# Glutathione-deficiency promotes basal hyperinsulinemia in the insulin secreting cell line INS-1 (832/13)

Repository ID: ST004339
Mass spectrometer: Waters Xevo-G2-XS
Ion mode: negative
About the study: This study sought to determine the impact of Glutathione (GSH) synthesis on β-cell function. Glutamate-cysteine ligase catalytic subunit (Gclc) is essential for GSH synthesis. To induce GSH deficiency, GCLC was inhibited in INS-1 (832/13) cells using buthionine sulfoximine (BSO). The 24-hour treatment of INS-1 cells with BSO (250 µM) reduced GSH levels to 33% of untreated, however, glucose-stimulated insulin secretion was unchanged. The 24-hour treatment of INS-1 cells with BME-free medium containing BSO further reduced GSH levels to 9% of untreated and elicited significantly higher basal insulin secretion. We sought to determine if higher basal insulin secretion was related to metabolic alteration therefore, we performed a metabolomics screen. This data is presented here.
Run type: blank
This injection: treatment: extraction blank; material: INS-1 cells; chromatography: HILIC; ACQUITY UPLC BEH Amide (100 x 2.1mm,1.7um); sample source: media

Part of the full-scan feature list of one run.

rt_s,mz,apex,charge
312,634.504,2.9e4,-
312,716.314,4.9e3,-
312,921.032,4.0e3,-
312,1091.971,3.0e3,-
313,552.462,3.2e4,-
313,552.700,3.0e4,-
313,961.622,2.7e4,-
313,797.690,2.6e4,-
313,852.014,1.9e4,-
313,1043.643,8.5e3,-
313,950.048,7.4e3,-
313,879.729,6.1e3,-
313,965.066,5.1e3,-
313,1129.056,3.9e3,-
313,225.025,1.3e4,-
313,944.028,8.4e3,-
313,1032.045,7.1e3,-
313,308.028,4.2e3,-
313,839.021,3.7e3,-
313,699.028,3.4e3,-
313,1167.050,3.4e3,-
314,1122.987,1.1e4,-
314,675.019,7.3e3,-
314,1047.067,4.8e3,-
314,1128.066,1.7e4,-
314,1190.019,5.5e3,-
314,1103.000,3.6e3,-
314,704.029,1.0e4,-
314,1183.008,1.9e4,1
314,936.999,1.5e4,1
314,1084.013,5.2e3,-
314,1142.019,3.9e3,-
314,1149.517,3.1e3,-
314,1026.511,2.9e3,-
315,1101.004,2.2e4,-
315,1019.002,1.9e4,1
315,1054.996,1.1e4,-
315,772.993,9.8e3,-
315,1190.989,4.0e3,-
315,525.005,3.9e3,-
